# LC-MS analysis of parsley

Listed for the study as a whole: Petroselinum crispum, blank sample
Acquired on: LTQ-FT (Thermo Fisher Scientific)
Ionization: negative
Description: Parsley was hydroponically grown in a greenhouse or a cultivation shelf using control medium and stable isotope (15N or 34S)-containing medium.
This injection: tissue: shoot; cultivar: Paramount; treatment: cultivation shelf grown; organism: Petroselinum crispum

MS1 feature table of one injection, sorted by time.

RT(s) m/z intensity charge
907 628.9911 1.2e5 1
907 778.0727 3.2e4 -
907 861.0739 1.4e4 -
907 787.0795 1.2e4 -
911 422.0053 9.3e4 -
911 407.0042 6.1e4 -
911 435.9571 4.7e4 -
911 288.9869 3.7e4 -
911 877.2068 3.2e4 -
911 677.0291 1.8e4 -
911 748.6501 1.7e4 -
911 653.9805 1.1e4 -
914 627.9845 6.8e4 -
914 423.0011 5.9e4 1
914 498.1026 2.0e4 -
914 326.9420 1.2e4 -
917 779.0785 2.6e4 -
917 995.0961 1.3e4 -
920 405.0282 3.5e4 -
920 882.9700 1.6e4 -
920 918.9126 1.4e4 -
920 556.9289 1.2e4 -
920 618.0453 9.7e3 -
923 295.1033 1.4e4 -
923 226.0649 9.6e3 -
926 994.1067 1.6e4 -
929 1120.6300 1.4e4 -
933 801.0680 2.2e4 -
933 270.0834 1.4e4 -
937 283.1029 1.0e4 -
940 362.9967 1.0e5 -
940 743.0684 1.3e4 -
940 592.9769 1.3e4 -
940 512.9827 1.1e4 -
943 705.1118 3.3e4 -
943 534.9735 2.3e4 -
943 315.0933 1.1e4 -
947 341.1085 2.0e4 -
947 388.1172 1.8e4 -
947 959.6957 1.4e4 -
947 562.9570 1.4e4 -
951 325.0410 1.8e4 -
951 546.1114 1.3e4 -
951 377.0850 9.9e3 -
955 843.1057 1.6e4 -
962 561.2005 1.2e4 -
971 647.1061 2.6e4 -
971 689.1161 1.4e4 -
980 309.0458 1.3e5 -
984 304.9913 1.4e5 1
984 503.1607 5.1e4 1
992 476.9682 3.9e4 -
992 454.9755 3.2e4 -
992 310.0493 1.5e4 -
992 320.9548 1.1e4 -
992 652.9981 1.0e4 -
995 496.9831 1.1e4 -
998 819.1978 1.5e4 -
1006 440.0984 9.7e3 -
1014 518.9757 1.3e4 -
1022 297.1187 3.1e4 -
1026 415.1453 2.2e4 -
1026 647.2040 1.6e4 -
1042 685.1812 3.8e4 1
1042 445.1192 1.4e4 -
1046 306.0761 1.7e4 -
1061 279.0355 9.6e3 -
1070 517.1403 8.9e4 1
1070 175.0246 4.9e4 1
1070 347.0018 3.4e4 1
1075 351.0564 6.4e4 1
1075 389.0124 1.6e4 -
1079 337.1136 1.6e4 -
1079 837.2152 9.6e3 -
1082 471.1339 1.8e4 -
1103 661.1822 6.3e4 -
1132 471.0745 1.1e4 -
1149 387.1138 1.5e5 -
1149 343.1242 1.0e4 -
1162 388.1173 2.2e4 -
1162 643.1708 2.1e4 -
1169 549.1659 3.6e4 1
1169 637.1810 1.5e4 -
1192 343.1243 5.3e4 1
1192 297.1188 1.9e4 -
1192 431.1403 1.5e4 -
1192 603.1770 1.2e4 -
1196 385.1345 4.1e4 -
1200 341.1084 3.0e4 1
1204 313.1134 6.8e4 -
1204 281.0876 2.3e4 -
1208 538.0823 8.7e4 -
1208 529.1036 6.0e4 -
1208 843.1055 3.7e4 -
1208 517.7209 2.7e4 -
1208 959.6869 2.1e4 -
1208 964.8369 2.1e4 -
1208 561.1968 1.8e4 -
1208 750.2097 1.8e4 -
1208 747.0974 1.7e4 -
